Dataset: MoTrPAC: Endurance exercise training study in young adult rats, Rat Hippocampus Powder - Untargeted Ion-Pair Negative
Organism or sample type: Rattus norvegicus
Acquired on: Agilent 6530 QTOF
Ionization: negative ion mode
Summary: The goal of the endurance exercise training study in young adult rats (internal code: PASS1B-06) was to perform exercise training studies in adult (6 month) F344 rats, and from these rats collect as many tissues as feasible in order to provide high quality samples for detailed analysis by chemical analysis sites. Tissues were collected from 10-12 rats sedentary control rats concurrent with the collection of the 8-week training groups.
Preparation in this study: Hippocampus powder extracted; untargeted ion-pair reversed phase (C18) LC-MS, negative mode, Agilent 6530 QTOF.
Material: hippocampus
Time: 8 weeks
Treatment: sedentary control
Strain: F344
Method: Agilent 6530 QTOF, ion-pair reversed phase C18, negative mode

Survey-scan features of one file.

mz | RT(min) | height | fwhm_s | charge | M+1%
656.265 | 14.99 | 3.3e3 | 6 | - | -
860.253 | 14.99 | 3.2e3 | 8 | - | -
945.230 | 14.99 | 2.4e3 | 9 | - | -
653.291 | 14.99 | 2.0e3 | 6 | - | -
769.325 | 14.99 | 1.4e3 | 5 | - | -
528.474 | 14.99 | 1.1e3 | 9 | - | -
772.301 | 14.99 | 1.1e3 | 7 | - | -
687.325 | 15.00 | 4.1e3 | 8 | 1 | 46
570.287 | 15.00 | 3.2e3 | 15 | - | -
775.275 | 15.00 | 2.7e3 | 8 | - | -
568.333 | 15.00 | 2.5e3 | 4 | - | -
544.283 | 15.00 | 2.3e3 | 9 | - | -
647.321 | 15.00 | 2.1e3 | 10 | - | -
942.103 | 15.00 | 1.9e3 | 5 | - | -
700.414 | 15.00 | 1.8e3 | 5 | - | -
664.291 | 15.00 | 1.2e3 | 9 | - | -
143.991 | 15.00 | 1.2e3 | 10 | - | -
1148.653 | 15.00 | 1.2e3 | 7 | - | -
766.356 | 15.00 | 9.9e2 | 9 | - | -
1115.186 | 15.00 | 9.9e2 | 9 | - | -
1030.213 | 15.00 | 9.5e2 | 9 | - | -
1181.724 | 15.02 | 4.3e3 | 8 | 1 | 69
612.362 | 15.02 | 1.9e3 | 8 | - | -
495.299 | 15.02 | 1.5e3 | 23 | - | -
648.324 | 15.02 | 1.4e3 | 5 | 1 | 47
497.315 | 15.02 | 1.4e3 | 10 | - | -
543.307 | 15.02 | 1.3e3 | 8 | - | -
632.279 | 15.02 | 1.3e3 | 11 | - | -
882.612 | 15.02 | 1.3e3 | 10 | - | -
476.277 | 15.02 | 1.1e3 | 5 | - | -
542.300 | 15.02 | 9.5e2 | 6 | - | -
362.237 | 15.04 | 3.4e3 | 5 | - | -
591.293 | 15.04 | 2.9e3 | 6 | - | -
573.305 | 15.04 | 2.8e3 | 8 | 1 | 32
570.328 | 15.04 | 2.5e3 | 10 | - | -
882.530 | 15.04 | 2.2e3 | 5 | - | -
297.154 | 15.04 | 2.1e3 | 10 | - | -
657.273 | 15.04 | 1.7e3 | 10 | - | -
764.222 | 15.04 | 1.3e3 | 7 | - | -
581.320 | 15.05 | 4.8e3 | 7 | 1 | 42
1096.648 | 15.05 | 4.3e3 | 7 | 1 | 61
337.206 | 15.05 | 3.2e3 | 5 | - | -
1062.017 | 15.05 | 3.2e3 | 4 | - | -
470.261 | 15.05 | 2.6e3 | 10 | - | -
679.248 | 15.05 | 2.2e3 | 8 | - | -
966.000 | 15.05 | 1.7e3 | 4 | - | -
594.334 | 15.05 | 1.2e3 | 5 | - | -
776.276 | 15.05 | 1.1e3 | 8 | - | -
811.600 | 15.05 | 9.9e2 | 9 | - | -
424.179 | 15.07 | 4.5e3 | 6 | - | -
496.313 | 15.07 | 4.0e3 | 10 | - | -
682.286 | 15.07 | 4.0e3 | 4 | - | -
509.156 | 15.07 | 2.9e3 | 6 | - | -
421.203 | 15.07 | 2.1e3 | 5 | - | -
1053.625 | 15.07 | 2.0e3 | 6 | - | -
1093.671 | 15.07 | 1.9e3 | 8 | 1 | 79
731.624 | 15.07 | 1.8e3 | 10 | - | -
671.353 | 15.07 | 1.6e3 | 6 | 1 | 56
679.305 | 15.07 | 1.6e3 | 4 | - | -
767.260 | 15.07 | 1.4e3 | 4 | - | -
787.611 | 15.07 | 1.2e3 | 10 | - | -
849.063 | 15.07 | 1.1e3 | 5 | - | -
472.004 | 15.07 | 1.1e3 | 8 | - | -
934.179 | 15.07 | 1.1e3 | 6 | - | -
390.312 | 15.07 | 9.5e2 | 10 | - | -
975.498 | 15.09 | 3.8e3 | 3 | - | -
1137.699 | 15.09 | 3.0e3 | 8 | 1 | 67
307.195 | 15.09 | 2.6e3 | 3 | - | -
594.133 | 15.09 | 2.0e3 | 5 | - | -
911.763 | 15.09 | 1.7e3 | 4 | - | -
1008.595 | 15.09 | 1.7e3 | 5 | 1 | 57
656.831 | 15.09 | 1.4e3 | 7 | 2 | 69
727.644 | 15.09 | 1.3e3 | 10 | - | -
565.276 | 15.09 | 1.2e3 | 5 | - | -
964.569 | 15.09 | 1.1e3 | 7 | - | -
1166.693 | 15.09 | 9.8e2 | 5 | - | -
797.414 | 15.09 | 9.7e2 | 12 | - | -
628.316 | 15.12 | 1.8e3 | 4 | - | -
497.276 | 15.12 | 1.3e3 | 6 | - | -
835.473 | 15.14 | 1.6e3 | 6 | 1 | 72
711.328 | 15.14 | 1.1e3 | 10 | - | -
1004.543 | 15.15 | 2.1e3 | 4 | - | -
820.456 | 15.15 | 1.1e3 | 4 | - | -
496.314 | 15.20 | 2.7e3 | 6 | 1 | 47
425.257 | 15.20 | 2.4e3 | 5 | - | -
741.809 | 15.20 | 2.1e3 | 5 | - | -
606.330 | 15.20 | 1.6e3 | 4 | - | -
604.405 | 15.20 | 1.6e3 | 3 | - | -
493.337 | 15.20 | 1.4e3 | 10 | - | -
369.221 | 15.20 | 1.3e3 | 5 | - | -
1056.166 | 15.20 | 1.2e3 | 5 | - | -
779.413 | 15.20 | 1.1e3 | 6 | - | -
737.399 | 15.20 | 9.6e2 | 4 | - | -
924.371 | 15.22 | 4.5e3 | 6 | 1 | 35
325.185 | 15.22 | 4.2e3 | 29 | - | -
458.349 | 15.22 | 3.1e3 | 5 | 1 | 28
432.217 | 15.22 | 2.0e3 | 8 | - | -
549.321 | 15.22 | 1.8e3 | 5 | - | -
996.741 | 15.22 | 1.8e3 | 5 | - | -
611.272 | 15.22 | 1.5e3 | 5 | - | -
628.361 | 15.22 | 1.5e3 | 6 | - | -
1141.143 | 15.22 | 1.1e3 | 4 | - | -
903.180 | 15.22 | 1.0e3 | 5 | - | -
367.231 | 15.22 | 9.5e2 | 5 | - | -
527.336 | 15.24 | 4.4e3 | 6 | - | -
1008.224 | 15.24 | 3.7e3 | 5 | 1 | 33
673.369 | 15.24 | 3.4e3 | 7 | - | -
481.331 | 15.24 | 3.0e3 | 4 | - | -
716.257 | 15.24 | 2.8e3 | 4 | - | -
1093.201 | 15.24 | 2.6e3 | 5 | 1 | 52
648.249 | 15.24 | 2.4e3 | 6 | - | -
1178.180 | 15.24 | 2.4e3 | 5 | - | -
1189.662 | 15.24 | 2.2e3 | 5 | 1 | 74
801.234 | 15.24 | 2.1e3 | 6 | - | -
543.325 | 15.24 | 1.9e3 | 7 | - | -
750.317 | 15.24 | 1.8e3 | 6 | 1 | 67
1067.648 | 15.24 | 1.7e3 | 5 | - | -
733.227 | 15.24 | 1.7e3 | 6 | - | -
469.284 | 15.24 | 1.5e3 | 7 | - | -
760.428 | 15.24 | 1.3e3 | 7 | - | -
718.410 | 15.24 | 1.1e3 | 6 | - | -
971.186 | 15.24 | 1.1e3 | 4 | - | -
832.522 | 15.24 | 1.1e3 | 5 | - | -
671.395 | 15.24 | 1.0e3 | 9 | - | -
687.384 | 15.25 | 4.1e3 | 8 | 1 | 41
747.342 | 15.25 | 1.8e3 | 6 | - | -
999.642 | 15.25 | 1.7e3 | 5 | - | -
1026.318 | 15.25 | 1.5e3 | 8 | - | -
566.346 | 15.25 | 1.5e3 | 6 | 1 | 59
631.335 | 15.25 | 1.4e3 | 7 | 1 | 56
772.362 | 15.25 | 1.4e3 | 6 | - | -
491.323 | 15.25 | 1.3e3 | 23 | - | -
670.321 | 15.25 | 1.1e3 | 10 | - | -
590.390 | 15.25 | 1.1e3 | 7 | - | -
461.365 | 15.25 | 1.1e3 | 6 | - | -
537.256 | 15.27 | 4.5e3 | 8 | 1 | 31
534.283 | 15.27 | 3.5e3 | 6 | 1 | 27
684.409 | 15.27 | 2.8e3 | 7 | 1 | 52
613.287 | 15.27 | 2.3e3 | 5 | - | -
1166.694 | 15.27 | 2.3e3 | 12 | 1 | 53
727.414 | 15.27 | 1.8e3 | 13 | 1 | 68
707.209 | 15.27 | 1.5e3 | 5 | - | -
1165.652 | 15.27 | 1.5e3 | 13 | - | -
652.383 | 15.27 | 1.3e3 | 8 | - | -
1126.611 | 15.27 | 1.3e3 | 9 | - | -
720.402 | 15.27 | 1.2e3 | 13 | - | -
664.378 | 15.27 | 1.2e3 | 6 | - | -
566.500 | 15.27 | 9.6e2 | 8 | - | -
528.476 | 15.29 | 2.4e3 | 9 | - | -
622.234 | 15.29 | 2.1e3 | 6 | - | -
1023.645 | 15.29 | 2.1e3 | 6 | 1 | 63
1019.649 | 15.29 | 1.8e3 | 9 | 1 | 69
610.312 | 15.29 | 1.7e3 | 6 | - | -
1033.593 | 15.29 | 1.5e3 | 5 | - | -
1160.671 | 15.29 | 1.4e3 | 13 | - | -
494.333 | 15.29 | 1.4e3 | 13 | - | -
631.378 | 15.29 | 1.4e3 | 15 | - | -
141.017 | 15.29 | 1.0e3 | 14 | - | -
545.282 | 15.29 | 9.6e2 | 13 | - | -
718.353 | 15.30 | 4.8e3 | 8 | 1 | 34
948.613 | 15.30 | 4.2e3 | 11 | - | -
724.302 | 15.30 | 3.6e3 | 10 | 1 | 40
1122.665 | 15.30 | 3.1e3 | 8 | 1 | 68
540.333 | 15.30 | 3.0e3 | 7 | 1 | 41
950.387 | 15.30 | 2.9e3 | 7 | 1 | 49
309.205 | 15.30 | 2.4e3 | 7 | - | -
664.417 | 15.30 | 2.1e3 | 9 | - | -
1119.689 | 15.30 | 2.0e3 | 8 | 1 | 62
748.550 | 15.30 | 1.9e3 | 6 | - | -
1117.566 | 15.30 | 1.6e3 | 7 | 1 | 59
1077.692 | 15.30 | 1.4e3 | 12 | - | -
820.519 | 15.30 | 1.2e3 | 14 | 1 | 74
394.183 | 15.30 | 1.2e3 | 8 | - | -
723.382 | 15.30 | 9.8e2 | 11 | - | -
1131.681 | 15.32 | 2.8e3 | 6 | 1 | 48
803.330 | 15.32 | 2.0e3 | 8 | 1 | 34
807.509 | 15.32 | 2.0e3 | 6 | 1 | 71
804.537 | 15.32 | 1.9e3 | 5 | - | -
970.134 | 15.32 | 1.8e3 | 5 | - | -
391.208 | 15.32 | 1.4e3 | 6 | - | -
1082.669 | 15.32 | 1.4e3 | 8 | - | -
1041.634 | 15.32 | 1.4e3 | 10 | 1 | 48
806.502 | 15.32 | 1.4e3 | 9 | - | -
984.996 | 15.32 | 1.3e3 | 20 | - | -
820.512 | 15.32 | 1.3e3 | 18 | 1 | 72
894.257 | 15.32 | 1.2e3 | 8 | - | -
476.186 | 15.32 | 1.1e3 | 4 | - | -
891.282 | 15.32 | 1.0e3 | 8 | - | -
772.549 | 15.32 | 9.4e2 | 4 | - | -
1035.659 | 15.34 | 3.3e3 | 6 | 1 | 45
809.280 | 15.34 | 2.6e3 | 8 | - | -
312.176 | 15.34 | 2.6e3 | 11 | - | -
806.304 | 15.34 | 2.1e3 | 9 | 1 | 42
351.222 | 15.34 | 1.3e3 | 5 | - | -
800.355 | 15.34 | 1.2e3 | 7 | - | -
608.352 | 15.34 | 9.4e2 | 9 | - | -
1067.187 | 15.35 | 4.5e3 | 11 | 1 | 31
1030.352 | 15.35 | 4.4e3 | 8 | 1 | 54
143.992 | 15.35 | 3.8e3 | 13 | - | -
991.632 | 15.35 | 3.5e3 | 6 | - | -
1038.643 | 15.35 | 2.8e3 | 5 | 1 | 56
1045.665 | 15.35 | 2.7e3 | 7 | 1 | 58
1152.163 | 15.35 | 2.5e3 | 16 | 1 | 44
484.364 | 15.35 | 2.3e3 | 7 | 1 | 48
1152.624 | 15.35 | 1.6e3 | 6 | - | -
569.341 | 15.35 | 1.6e3 | 10 | - | -
949.617 | 15.35 | 1.4e3 | 9 | - | -
1052.334 | 15.35 | 1.4e3 | 8 | - | -
485.283 | 15.35 | 1.3e3 | 7 | - | -
982.672 | 15.35 | 1.2e3 | 8 | 1 | 64
994.618 | 15.37 | 3.8e3 | 7 | 1 | 62
389.309 | 15.37 | 2.9e3 | 19 | - | -
585.414 | 15.37 | 2.0e3 | 6 | - | -
481.312 | 15.37 | 1.2e3 | 7 | - | -
1083.670 | 15.37 | 9.5e2 | 8 | - | -
572.317 | 15.39 | 3.9e3 | 11 | 1 | 27
482.300 | 15.39 | 2.3e3 | 5 | - | -
1058.602 | 15.39 | 2.1e3 | 7 | 1 | 59
1143.577 | 15.39 | 1.3e3 | 9 | 1 | 62
435.252 | 15.39 | 1.2e3 | 10 | - | -
506.291 | 15.39 | 1.1e3 | 6 | - | -
680.416 | 15.39 | 1.1e3 | 11 | - | -
1161.675 | 15.39 | 1.0e3 | 9 | - | -
814.481 | 15.40 | 3.8e3 | 7 | - | -
999.642 | 15.40 | 3.2e3 | 5 | 1 | 51
648.249 | 15.40 | 2.6e3 | 7 | - | -
818.203 | 15.40 | 1.8e3 | 5 | - | -
506.326 | 15.40 | 1.8e3 | 10 | - | -
905.592 | 15.40 | 1.7e3 | 4 | - | -
418.317 | 15.40 | 1.3e3 | 7 | - | -
645.277 | 15.40 | 1.3e3 | 4 | - | -
487.342 | 15.40 | 1.2e3 | 7 | - | -
903.182 | 15.40 | 1.2e3 | 6 | - | -
1071.680 | 15.40 | 1.1e3 | 6 | - | -
668.627 | 15.40 | 1.1e3 | 8 | - | -
742.269 | 15.40 | 1.1e3 | 12 | - | -
358.296 | 15.40 | 1.1e3 | 5 | - | -
1081.690 | 15.40 | 9.5e2 | 7 | - | -
723.452 | 15.42 | 2.8e3 | 7 | 1 | 44
818.513 | 15.42 | 2.8e3 | 7 | 1 | 61
747.345 | 15.42 | 2.4e3 | 7 | 1 | 37
733.227 | 15.42 | 2.3e3 | 7 | - | -
729.387 | 15.42 | 1.8e3 | 10 | - | -
770.455 | 15.42 | 1.5e3 | 8 | - | -
1169.597 | 15.42 | 1.4e3 | 4 | - | -
1084.620 | 15.42 | 1.3e3 | 7 | 1 | 74
744.370 | 15.42 | 1.3e3 | 9 | - | -
832.318 | 15.42 | 1.2e3 | 8 | - | -
835.298 | 15.42 | 9.9e2 | 7 | - | -
618.303 | 15.42 | 9.8e2 | 21 | - | -
1093.202 | 15.44 | 3.6e3 | 10 | - | -
633.353 | 15.44 | 3.3e3 | 9 | 1 | 37
1189.661 | 15.44 | 3.1e3 | 6 | 1 | 73
774.564 | 15.44 | 2.2e3 | 7 | - | -
750.318 | 15.44 | 1.9e3 | 8 | - | -
395.248 | 15.44 | 1.8e3 | 5 | - | -
1101.709 | 15.44 | 1.6e3 | 6 | - | -
774.483 | 15.44 | 1.3e3 | 7 | - | -
571.337 | 15.44 | 1.1e3 | 7 | - | -
829.348 | 15.44 | 1.1e3 | 5 | - | -
1008.223 | 15.45 | 4.6e3 | 8 | 1 | 37
683.457 | 15.45 | 2.4e3 | 7 | - | -
630.376 | 15.45 | 2.4e3 | 18 | - | -
1178.178 | 15.45 | 2.3e3 | 9 | 1 | 34
552.337 | 15.45 | 1.1e3 | 6 | - | -
655.473 | 15.47 | 4.3e3 | 4 | 1 | 56
821.433 | 15.47 | 3.8e3 | 8 | 1 | 53
491.240 | 15.47 | 3.7e3 | 5 | - | -
494.214 | 15.47 | 3.5e3 | 5 | - | -
511.305 | 15.47 | 3.0e3 | 5 | 1 | 41
933.558 | 15.47 | 2.2e3 | 6 | 1 | 54
497.188 | 15.47 | 2.0e3 | 5 | - | -
509.147 | 15.47 | 1.5e3 | 5 | - | -
930.583 | 15.47 | 1.5e3 | 8 | 1 | 50
576.216 | 15.47 | 1.4e3 | 5 | - | -
639.432 | 15.47 | 1.2e3 | 4 | - | -
573.243 | 15.47 | 1.2e3 | 5 | - | -
469.028 | 15.47 | 1.2e3 | 7 | - | -
253.217 | 15.49 | 2.5e3 | 8 | - | -
984.147 | 15.49 | 2.3e3 | 6 | - | -
439.273 | 15.49 | 2.1e3 | 5 | - | -
335.220 | 15.49 | 1.6e3 | 7 | - | -
681.370 | 15.49 | 1.4e3 | 12 | 1 | 61
762.436 | 15.49 | 1.2e3 | 4 | - | -
678.400 | 15.49 | 1.1e3 | 27 | - | -
1094.203 | 15.49 | 1.1e3 | 10 | - | -
840.270 | 15.49 | 9.6e2 | 13 | - | -
420.198 | 15.49 | 9.4e2 | 5 | - | -
769.277 | 15.50 | 3.4e3 | 5 | 1 | 32
681.323 | 15.50 | 2.4e3 | 5 | - | -
854.253 | 15.50 | 1.9e3 | 6 | 1 | 43
608.322 | 15.50 | 1.6e3 | 8 | - | -
939.230 | 15.50 | 1.5e3 | 7 | - | -
1024.207 | 15.50 | 1.4e3 | 6 | - | -
338.195 | 15.50 | 1.4e3 | 7 | - | -
1094.656 | 15.50 | 1.1e3 | 10 | - | -
1120.668 | 15.50 | 9.9e2 | 5 | 1 | 94
518.286 | 15.52 | 1.1e3 | 8 | - | -
521.261 | 15.54 | 3.7e3 | 8 | 1 | 35
606.239 | 15.54 | 2.4e3 | 6 | - | -
544.283 | 15.54 | 1.6e3 | 21 | - | -
738.432 | 15.54 | 1.4e3 | 4 | 1 | 57
483.300 | 15.54 | 1.3e3 | 10 | - | -
743.446 | 15.54 | 9.5e2 | 16 | - | -
615.378 | 15.54 | 9.5e2 | 5 | - | -
489.275 | 15.54 | 9.4e2 | 8 | - | -
909.558 | 15.55 | 2.3e3 | 6 | 1 | 60
883.543 | 15.55 | 1.7e3 | 7 | - | -
640.168 | 15.55 | 1.6e3 | 8 | - | -
884.547 | 15.55 | 1.6e3 | 5 | - | -
925.538 | 15.55 | 1.5e3 | 6 | - | -
643.142 | 15.55 | 1.5e3 | 5 | - | -
979.680 | 15.55 | 1.4e3 | 4 | 1 | 68
776.192 | 15.55 | 1.3e3 | 7 | - | -
527.325 | 15.55 | 1.1e3 | 6 | - | -
359.267 | 15.55 | 9.9e2 | 11 | - | -
552.217 | 15.57 | 4.5e3 | 8 | 1 | 30
558.261 | 15.57 | 3.9e3 | 6 | - | -
632.469 | 15.57 | 3.4e3 | 5 | - | -
1037.682 | 15.57 | 2.6e3 | 5 | 1 | 83
762.506 | 15.57 | 2.2e3 | 5 | - | -
793.459 | 15.57 | 1.9e3 | 6 | 1 | 57
634.220 | 15.57 | 1.9e3 | 8 | - | -
881.415 | 15.57 | 1.5e3 | 5 | 1 | 45
861.170 | 15.57 | 1.2e3 | 7 | - | -
782.568 | 15.57 | 1.1e3 | 7 | - | -
1124.781 | 15.57 | 1.0e3 | 4 | - | -
796.437 | 15.59 | 4.7e3 | 5 | 1 | 50
470.258 | 15.59 | 4.3e3 | 13 | 1 | 36
485.144 | 15.59 | 4.2e3 | 8 | 1 | 31
799.412 | 15.59 | 3.7e3 | 6 | 1 | 48
549.244 | 15.59 | 3.6e3 | 7 | 1 | 37
555.191 | 15.59 | 3.5e3 | 9 | - | -
1040.656 | 15.59 | 2.9e3 | 5 | 1 | 66
631.256 | 15.59 | 2.5e3 | 6 | - | -
558.167 | 15.59 | 2.3e3 | 9 | - | -
716.234 | 15.59 | 2.2e3 | 9 | - | -
637.195 | 15.59 | 2.2e3 | 5 | 1 | 40
726.386 | 15.59 | 1.6e3 | 7 | 1 | 59
971.866 | 15.59 | 1.4e3 | 12 | 1 | 94
884.389 | 15.59 | 1.1e3 | 5 | - | -
645.347 | 15.59 | 9.8e2 | 8 | - | -
643.237 | 15.59 | 9.8e2 | 5 | - | -
422.262 | 15.59 | 9.7e2 | 11 | - | -
1123.665 | 15.59 | 9.4e2 | 4 | - | -
783.571 | 15.59 | 9.4e2 | 5 | - | -
511.304 | 15.60 | 3.9e3 | 6 | 1 | 35
609.277 | 15.60 | 3.1e3 | 8 | 1 | 30
1124.681 | 15.60 | 1.9e3 | 10 | 1 | 62
541.327 | 15.60 | 1.8e3 | 8 | 1 | 49
538.348 | 15.60 | 1.4e3 | 6 | - | -
801.212 | 15.60 | 1.4e3 | 8 | - | -
728.433 | 15.60 | 1.3e3 | 11 | - | -
883.615 | 15.60 | 1.1e3 | 14 | - | -
1165.733 | 15.60 | 9.8e2 | 8 | - | -
494.298 | 15.62 | 2.9e3 | 63 | - | -
640.389 | 15.62 | 2.4e3 | 4 | - | -
1168.705 | 15.62 | 2.1e3 | 10 | 1 | 90
1049.843 | 15.62 | 1.2e3 | 9 | - | -
466.296 | 15.62 | 9.8e2 | 8 | - | -
130.944 | 15.64 | 1.9e3 | 14 | - | -
575.374 | 15.64 | 1.8e3 | 32 | 1 | 56
873.506 | 15.64 | 1.6e3 | 8 | 1 | 66
596.363 | 15.64 | 1.5e3 | 6 | - | -
812.586 | 15.64 | 1.4e3 | 7 | - | -
552.340 | 15.64 | 1.3e3 | 7 | - | -
538.421 | 15.64 | 1.2e3 | 4 | - | -
650.364 | 15.64 | 1.1e3 | 11 | - | -
925.604 | 15.65 | 3.8e3 | 5 | 1 | 60
947.588 | 15.65 | 2.7e3 | 5 | 1 | 61
629.281 | 15.65 | 2.6e3 | 7 | - | -
1117.540 | 15.65 | 2.5e3 | 7 | 1 | 54
1032.565 | 15.65 | 2.4e3 | 5 | 1 | 57
520.314 | 15.65 | 1.7e3 | 7 | - | -
957.631 | 15.65 | 1.3e3 | 12 | - | -
983.648 | 15.65 | 1.3e3 | 7 | - | -
112.986 | 15.65 | 1.2e3 | 18 | - | -
402.297 | 15.65 | 1.1e3 | 22 | - | -
656.319 | 15.65 | 1.1e3 | 9 | - | -
714.259 | 15.65 | 1.0e3 | 10 | - | -
1057.142 | 15.67 | 4.2e3 | 9 | 1 | 34
571.338 | 15.67 | 3.6e3 | 8 | - | -
605.455 | 15.67 | 3.6e3 | 5 | 1 | 49
361.237 | 15.67 | 3.5e3 | 5 | - | -
1142.118 | 15.67 | 3.2e3 | 9 | 1 | 48
364.210 | 15.67 | 2.9e3 | 6 | - | -
626.306 | 15.67 | 2.5e3 | 6 | - | -
443.239 | 15.67 | 1.3e3 | 5 | - | -
446.213 | 15.67 | 1.2e3 | 5 | - | -
609.349 | 15.67 | 1.2e3 | 9 | - | -
569.363 | 15.67 | 1.2e3 | 5 | - | -
1080.652 | 15.67 | 1.1e3 | 17 | - | -
634.339 | 15.69 | 1.8e3 | 10 | 1 | 50
711.284 | 15.69 | 1.0e3 | 11 | - | -
567.342 | 15.70 | 3.9e3 | 10 | - | -
564.368 | 15.70 | 2.7e3 | 8 | 1 | 36
433.280 | 15.70 | 2.1e3 | 3 | - | -
998.166 | 15.70 | 1.7e3 | 5 | - | -
923.526 | 15.74 | 1.1e3 | 26 | - | -
480.310 | 15.75 | 4.2e3 | 6 | 1 | 27
